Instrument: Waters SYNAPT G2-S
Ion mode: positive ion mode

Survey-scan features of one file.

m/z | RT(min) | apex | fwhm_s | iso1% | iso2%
137.9874 | 0.38 | 2.9e3 | 9 | - | -
530.2325 | 0.38 | 2.9e3 | 7 | 54 | -
141.9585 | 0.38 | 2.8e3 | 8 | - | -
335.1656 | 0.38 | 2.8e3 | 7 | - | -
202.8719 | 0.38 | 2.8e3 | 6 | - | -
215.1151 | 0.38 | 2.8e3 | 7 | - | -
332.9632 | 0.38 | 2.5e3 | 7 | - | -
179.0634 | 0.38 | 2.4e3 | 7 | - | -
460.2674 | 0.38 | 2.2e3 | 6 | - | -
296.2112 | 0.38 | 2.1e3 | 6 | - | -
516.2419 | 0.38 | 2.1e3 | 9 | 38 | -
368.4239 | 0.38 | 2.0e3 | 6 | - | -
401.3393 | 0.38 | 1.9e3 | 8 | - | -
262.8608 | 0.38 | 1.8e3 | 8 | - | -
109.9692 | 0.38 | 1.8e3 | 9 | - | -
117.1024 | 0.38 | 1.7e3 | 4 | - | -
141.9833 | 0.38 | 1.7e3 | 8 | - | -
105.0447 | 0.38 | 1.7e3 | 7 | - | -
381.2960 | 0.38 | 1.6e3 | 8 | - | -
722.5054 | 0.38 | 1.6e3 | 8 | - | -
124.9648 | 0.38 | 1.6e3 | 15 | - | -
370.2679 | 0.38 | 1.6e3 | 6 | - | -
95.9533 | 0.38 | 1.5e3 | 9 | - | -
342.2365 | 0.38 | 1.5e3 | 8 | - | -
402.3550 | 0.38 | 1.5e3 | 9 | - | -
440.2097 | 0.38 | 1.4e3 | 5 | - | -
88.0214 | 0.38 | 1.4e3 | 5 | - | -
256.8540 | 0.38 | 1.4e3 | 6 | - | -
256.2626 | 0.38 | 1.3e3 | 10 | - | -
469.1561 | 0.38 | 1.3e3 | 7 | - | -
121.0284 | 0.38 | 1.3e3 | 13 | - | -
503.1467 | 0.38 | 1.3e3 | 18 | - | -
336.3245 | 0.38 | 1.2e3 | 6 | - | -
142.0974 | 0.38 | 1.2e3 | 8 | - | -
154.9899 | 0.38 | 1.1e3 | 10 | - | -
499.3153 | 0.38 | 1.1e3 | 7 | - | -
353.2656 | 0.38 | 1.1e3 | 5 | - | -
218.1538 | 0.38 | 9.9e2 | 10 | - | -
304.2832 | 0.38 | 9.4e2 | 6 | - | -
590.4252 | 0.38 | 9.4e2 | 9 | - | -
593.4383 | 0.38 | 9.3e2 | 9 | - | -
379.2248 | 0.38 | 9.2e2 | 5 | - | -
571.4233 | 0.38 | 8.9e2 | 12 | - | -
637.4652 | 0.38 | 8.7e2 | 8 | - | -
136.9795 | 0.38 | 7.7e2 | 14 | - | -
443.2659 | 0.38 | 7.6e2 | 6 | - | -
115.9790 | 0.38 | 6.9e2 | 7 | - | -
453.1660 | 0.40 | 2.2e4 | 8 | 27 | 13
437.1919 | 0.40 | 1.5e4 | 8 | 25 | 23
312.3253 | 0.40 | 1.1e4 | 8 | 22 | -
341.3041 | 0.40 | 8.3e3 | 8 | 29 | -
284.2940 | 0.40 | 8.2e3 | 8 | 24 | -
380.2234 | 0.40 | 7.3e3 | 7 | 26 | 12
299.2935 | 0.40 | 7.2e3 | 5 | 19 | -
339.1971 | 0.40 | 6.9e3 | 7 | 22 | -
308.2939 | 0.40 | 6.1e3 | 8 | 30 | -
310.3094 | 0.40 | 5.8e3 | 8 | 21 | -
311.1656 | 0.40 | 5.7e3 | 7 | 26 | -
352.1925 | 0.40 | 5.1e3 | 7 | - | -
295.1939 | 0.40 | 4.7e3 | 9 | - | -
323.2248 | 0.40 | 4.4e3 | 9 | - | -
272.2940 | 0.40 | 4.4e3 | 7 | - | -
313.2729 | 0.40 | 4.3e3 | 9 | 21 | -
191.9405 | 0.40 | 4.3e3 | 10 | - | -
337.1812 | 0.40 | 2.3e3 | 6 | - | -
262.9388 | 0.40 | 2.2e3 | 4 | - | -
130.9583 | 0.40 | 2.1e3 | 8 | - | -
131.9298 | 0.40 | 1.9e3 | 8 | - | -
483.3427 | 0.40 | 1.9e3 | 8 | - | -
111.9684 | 0.40 | 1.8e3 | 10 | - | -
309.2416 | 0.40 | 1.8e3 | 8 | - | -
303.3032 | 0.40 | 1.8e3 | 6 | - | -
263.2363 | 0.40 | 1.7e3 | 9 | - | -
250.1769 | 0.40 | 1.7e3 | 9 | - | -
473.3165 | 0.40 | 1.6e3 | 7 | - | -
282.2791 | 0.40 | 1.6e3 | 8 | - | -
245.2257 | 0.40 | 1.5e3 | 8 | - | -
279.2308 | 0.40 | 1.5e3 | 6 | - | -
221.9122 | 0.40 | 1.3e3 | 4 | - | -
132.9554 | 0.40 | 1.3e3 | 9 | - | -
135.1168 | 0.40 | 1.2e3 | 13 | - | -
188.6475 | 0.40 | 1.2e3 | 5 | - | -
95.0855 | 0.40 | 1.2e3 | 16 | - | -
240.2317 | 0.40 | 1.2e3 | 8 | - | -
306.2778 | 0.40 | 1.2e3 | 6 | - | -
193.9296 | 0.40 | 1.2e3 | 11 | - | -
119.0603 | 0.40 | 1.1e3 | 4 | - | -
339.2307 | 0.40 | 1.1e3 | 6 | - | -
807.5067 | 0.40 | 1.1e3 | 6 | - | -
438.2652 | 0.40 | 1.0e3 | 4 | - | -
283.1700 | 0.40 | 1.0e3 | 6 | - | -
163.1478 | 0.40 | 1.0e3 | 14 | - | -
485.3500 | 0.40 | 1.0e3 | 5 | - | -
634.4483 | 0.40 | 1.0e3 | 15 | - | -
459.2807 | 0.40 | 9.9e2 | 16 | - | -
134.9540 | 0.40 | 9.0e2 | 7 | - | -
678.4746 | 0.40 | 8.4e2 | 12 | - | -
322.1793 | 0.40 | 7.6e2 | 11 | - | -
277.2144 | 0.40 | 7.4e2 | 18 | - | -
338.3409 | 0.41 | 4.9e4 | 9 | 23 | 4
401.1428 | 0.41 | 1.5e4 | 9 | 26 | 17
822.4786 | 0.41 | 8.4e3 | 12 | 58 | 23
271.2625 | 0.41 | 7.1e3 | 6 | - | -
219.1740 | 0.41 | 6.3e3 | 12 | 23 | -
321.3144 | 0.41 | 4.5e3 | 9 | 31 | -
379.7023 | 0.41 | 2.4e3 | 7 | - | -
380.2035 | 0.41 | 1.9e3 | 6 | - | -
442.1697 | 0.41 | 1.7e3 | 8 | - | -
411.3231 | 0.41 | 1.6e3 | 5 | - | -
329.1215 | 0.41 | 1.6e3 | 8 | - | -
410.3160 | 0.41 | 1.5e3 | 8 | - | -
478.1889 | 0.41 | 1.4e3 | 6 | - | -
351.1999 | 0.41 | 1.4e3 | 6 | - | -
298.3102 | 0.41 | 1.4e3 | 5 | - | -
175.1481 | 0.41 | 1.3e3 | 18 | - | -
109.1013 | 0.41 | 1.2e3 | 9 | - | -
105.0699 | 0.41 | 1.2e3 | 9 | - | -
580.3128 | 0.41 | 1.1e3 | 12 | - | -
319.1937 | 0.41 | 1.1e3 | 5 | - | -
571.3614 | 0.41 | 1.1e3 | 23 | - | -
708.5097 | 0.41 | 9.5e2 | 10 | - | -
311.2023 | 0.41 | 9.2e2 | 9 | - | -
479.3115 | 0.41 | 9.2e2 | 4 | - | -
409.3823 | 0.41 | 9.1e2 | 9 | - | -
423.3235 | 0.41 | 8.8e2 | 11 | - | -
149.1323 | 0.41 | 8.6e2 | 10 | - | -
522.5959 | 0.41 | 8.4e2 | 9 | - | -
243.2096 | 0.41 | 7.6e2 | 8 | - | -
663.4514 | 0.43 | 3.3e4 | 9 | 44 | 13
397.3815 | 0.43 | 2.8e4 | 9 | 30 | 5
701.4070 | 0.43 | 1.1e4 | 12 | 44 | 20
615.3358 | 0.43 | 1.1e4 | 9 | 36 | 24
395.3658 | 0.43 | 9.0e3 | 9 | 34 | -
531.4059 | 0.43 | 4.7e3 | 10 | 39 | -
495.2637 | 0.43 | 2.1e3 | 8 | - | -
360.3229 | 0.43 | 2.1e3 | 9 | - | -
371.7160 | 0.43 | 2.0e3 | 8 | 47 | -
399.1490 | 0.43 | 1.6e3 | 8 | - | -
265.2517 | 0.43 | 1.5e3 | 12 | - | -
247.2415 | 0.43 | 1.3e3 | 13 | - | -
147.1167 | 0.43 | 1.2e3 | 7 | - | -
173.1321 | 0.43 | 1.1e3 | 11 | - | -
383.3660 | 0.43 | 1.1e3 | 8 | - | -
337.2722 | 0.43 | 1.0e3 | 9 | - | -
409.3081 | 0.43 | 9.6e2 | 5 | - | -
161.1322 | 0.43 | 9.6e2 | 14 | - | -
623.3310 | 0.43 | 9.3e2 | 4 | - | -
203.1427 | 0.43 | 8.3e2 | 10 | - | -
371.2267 | 0.43 | 7.7e2 | 22 | - | -
646.3527 | 0.43 | 6.9e2 | 6 | - | -
685.4331 | 0.45 | 7.5e3 | 9 | 52 | -
607.3888 | 0.45 | 6.5e3 | 10 | 48 | 17
542.3704 | 0.45 | 3.9e3 | 7 | 66 | -
560.4685 | 0.45 | 3.5e3 | 15 | 40 | -
551.3270 | 0.45 | 2.7e3 | 9 | 50 | -
806.5035 | 0.45 | 1.7e3 | 12 | - | -
605.3066 | 0.45 | 1.4e3 | 8 | - | -
509.3630 | 0.45 | 1.3e3 | 11 | - | -
551.4089 | 0.45 | 1.1e3 | 18 | - | -
577.3325 | 0.45 | 1.1e3 | 8 | - | -
599.5006 | 0.45 | 1.1e3 | 14 | - | -
405.1388 | 0.45 | 1.0e3 | 10 | - | -
328.2033 | 0.45 | 9.3e2 | 15 | - | -
71.0856 | 0.45 | 9.0e2 | 13 | - | -
285.2785 | 0.45 | 8.2e2 | 4 | - | -
313.2168 | 0.45 | 8.0e2 | 4 | - | -
121.1014 | 0.45 | 8.0e2 | 14 | - | -
537.3931 | 0.47 | 5.7e5 | 13 | 32 | 9
553.3669 | 0.47 | 2.2e5 | 19 | 32 | 17
515.4111 | 0.47 | 2.2e5 | 12 | 33 | 11
329.2135 | 0.47 | 3.9e4 | 12 | 21 | 6
143.0160 | 0.47 | 8.9e3 | 13 | 7 | -
347.2238 | 0.47 | 5.2e3 | 14 | 28 | -
569.3625 | 0.47 | 5.2e3 | 22 | 43 | -
535.3803 | 0.47 | 2.7e3 | 9 | 43 | -
521.4202 | 0.47 | 2.6e3 | 13 | 37 | -
617.5107 | 0.47 | 1.3e3 | 13 | - | -
576.4039 | 0.47 | 1.3e3 | 17 | - | -
575.4999 | 0.47 | 1.2e3 | 18 | - | -
594.4140 | 0.47 | 1.1e3 | 11 | - | -
369.1928 | 0.47 | 1.0e3 | 9 | - | -
523.3776 | 0.47 | 1.0e3 | 10 | - | -
161.0264 | 0.47 | 1.0e3 | 14 | - | -
583.3846 | 0.47 | 9.2e2 | 13 | - | -
673.5024 | 0.47 | 8.5e2 | 9 | - | -
703.5041 | 0.47 | 8.2e2 | 12 | - | -
85.1012 | 0.47 | 7.1e2 | 13 | - | -
655.3668 | 0.47 | 6.0e2 | 14 | - | -
385.1705 | 0.48 | 1.8e4 | 14 | 23 | 8
647.4561 | 0.48 | 1.3e4 | 20 | 45 | 14
599.3631 | 0.48 | 8.9e3 | 14 | 38 | 16
534.3841 | 0.48 | 5.0e3 | 10 | 62 | -
556.4369 | 0.48 | 3.8e3 | 14 | 43 | -
216.9835 | 0.48 | 3.3e3 | 13 | - | -
554.4206 | 0.48 | 2.2e3 | 11 | 41 | -
558.4514 | 0.48 | 1.8e3 | 13 | 55 | -
400.1461 | 0.48 | 1.7e3 | 13 | - | -
614.3390 | 0.48 | 1.2e3 | 16 | - | -
599.4791 | 0.48 | 1.2e3 | 14 | - | -
572.4320 | 0.48 | 1.1e3 | 13 | - | -
601.5160 | 0.48 | 1.0e3 | 15 | - | -
406.1699 | 0.48 | 8.3e2 | 14 | - | -
610.3883 | 0.48 | 8.2e2 | 6 | - | -
750.4030 | 0.48 | 8.2e2 | 16 | - | -
667.3495 | 0.48 | 6.6e2 | 10 | - | -
277.1818 | 0.52 | 1.6e3 | 16 | 29 | -
632.3361 | 0.52 | 1.2e3 | 17 | 57 | -
193.0893 | 0.52 | 1.2e3 | 13 | - | -
513.3956 | 0.52 | 9.6e2 | 15 | - | -
108.0553 | 0.52 | 9.1e2 | 9 | - | -
183.1605 | 0.52 | 8.5e2 | 13 | - | -
538.4474 | 0.52 | 7.3e2 | 5 | - | -
581.4298 | 0.52 | 6.0e2 | 8 | - | -
605.3823 | 0.52 | 5.8e2 | 6 | - | -
121.0635 | 0.52 | 5.6e2 | 7 | - | -
114.1025 | 0.54 | 5.1e3 | 13 | - | -
148.0866 | 0.54 | 2.2e3 | 15 | - | -
156.1327 | 0.54 | 1.5e3 | 14 | - | -
166.1338 | 0.54 | 1.4e3 | 7 | - | -
139.1227 | 0.54 | 1.3e3 | 10 | - | -
176.0927 | 0.54 | 1.2e3 | 16 | - | -
195.1225 | 0.54 | 8.3e2 | 15 | - | -
592.3762 | 0.54 | 7.9e2 | 16 | - | -
575.3915 | 0.54 | 7.5e2 | 10 | - | -
614.4453 | 0.54 | 7.0e2 | 20 | - | -
94.0650 | 0.54 | 6.9e2 | 13 | - | -
139.0864 | 0.54 | 5.4e2 | 10 | - | -
420.1876 | 0.54 | 5.2e2 | 8 | - | -
178.1328 | 0.55 | 1.3e3 | 10 | - | -
327.1990 | 0.55 | 1.3e3 | 23 | - | -
537.4526 | 0.55 | 1.2e3 | 11 | - | -
206.1393 | 0.55 | 9.4e2 | 7 | - | -
180.1493 | 0.55 | 7.7e2 | 5 | - | -
173.0808 | 0.55 | 7.3e2 | 17 | - | -
261.1823 | 0.55 | 6.8e2 | 12 | - | -
166.0968 | 0.55 | 6.8e2 | 16 | - | -
96.0554 | 0.55 | 6.2e2 | 6 | - | -
154.1335 | 0.57 | 1.7e3 | 14 | - | -
150.0665 | 0.57 | 7.0e2 | 8 | - | -
196.1192 | 0.57 | 6.6e2 | 12 | - | -
519.4157 | 0.57 | 5.6e2 | 8 | - | -
141.1133 | 0.57 | 5.1e2 | 6 | - | -
208.1195 | 0.57 | 5.1e2 | 12 | - | -
230.1393 | 0.57 | 5.0e2 | 9 | - | -
601.3671 | 0.59 | 8.7e2 | 12 | - | -
221.1507 | 0.59 | 5.9e2 | 9 | - | -
225.1821 | 0.59 | 5.5e2 | 7 | - | -
167.1289 | 0.60 | 1.8e3 | 12 | - | -
169.1077 | 0.60 | 9.3e2 | 10 | - | -
174.0780 | 0.60 | 6.8e2 | 7 | - | -
604.5374 | 0.60 | 6.5e2 | 27 | - | -
526.3930 | 0.60 | 6.4e2 | 16 | - | -
524.4734 | 0.60 | 5.7e2 | 13 | - | -
82.0654 | 0.60 | 5.4e2 | 7 | - | -
203.1290 | 0.60 | 5.3e2 | 7 | - | -
341.1948 | 0.60 | 5.2e2 | 12 | - | -
435.1963 | 0.60 | 5.0e2 | 9 | - | -
196.1555 | 0.62 | 1.5e3 | 12 | - | -
156.1128 | 0.62 | 1.2e3 | 25 | - | -
162.1023 | 0.62 | 1.2e3 | 16 | - | -
204.1240 | 0.62 | 1.1e3 | 13 | - | -
216.1230 | 0.62 | 9.3e2 | 9 | - | -
123.0665 | 0.62 | 8.4e2 | 11 | - | -
193.1288 | 0.62 | 6.4e2 | 10 | - | -
99.0915 | 0.62 | 6.1e2 | 12 | - | -
535.3863 | 0.64 | 1.5e3 | 13 | - | -
189.1131 | 0.64 | 1.2e3 | 13 | - | -
217.1197 | 0.64 | 8.4e2 | 8 | - | -
209.1534 | 0.64 | 6.4e2 | 12 | - | -
437.2338 | 0.64 | 4.7e2 | 12 | - | -
98.9847 | 0.64 | 4.2e2 | 16 | - | -
96.9723 | 0.64 | 4.2e2 | 7 | - | -
279.8632 | 0.67 | 5.2e2 | 10 | - | -
250.1180 | 0.67 | 4.1e2 | 5 | - | -
581.3979 | 0.69 | 5.9e2 | 6 | - | -
226.8740 | 0.69 | 5.5e2 | 16 | - | -
91.0542 | 0.69 | 4.8e2 | 10 | - | -
157.0457 | 0.69 | 4.2e2 | 10 | - | -
218.1535 | 0.69 | 4.1e2 | 13 | - | -
659.4954 | 0.71 | 6.4e2 | 10 | - | -
148.9960 | 0.71 | 4.7e2 | 6 | - | -
427.3061 | 0.72 | 4.9e2 | 8 | - | -
460.1916 | 0.72 | 4.4e2 | 14 | - | -
451.1713 | 0.74 | 5.8e2 | 16 | - | -
613.0554 | 0.74 | 4.8e2 | 11 | - | -
83.0857 | 0.74 | 4.1e2 | 16 | - | -
146.9802 | 0.74 | 3.3e2 | 4 | - | -
233.0811 | 0.76 | 6.3e2 | 7 | - | -
309.2030 | 0.78 | 6.9e2 | 22 | - | -
441.8018 | 0.78 | 4.5e2 | 9 | - | -
455.3340 | 0.78 | 4.3e2 | 11 | - | -
241.9522 | 0.79 | 7.2e2 | 14 | - | -
322.1800 | 0.79 | 5.0e2 | 22 | - | -
457.2892 | 0.83 | 5.0e2 | 12 | - | -
391.2819 | 0.83 | 4.2e2 | 10 | - | -
259.1654 | 0.83 | 4.2e2 | 7 | - | -
601.5172 | 0.83 | 3.9e2 | 7 | - | -
188.9366 | 0.83 | 3.5e2 | 11 | - | -
178.1352 | 0.85 | 6.2e2 | 8 | - | -
305.1560 | 0.85 | 6.1e2 | 15 | - | -
230.2478 | 0.88 | 3.7e2 | 5 | - | -
191.9175 | 0.88 | 3.4e2 | 7 | - | -
155.0916 | 0.90 | 4.2e2 | 9 | - | -
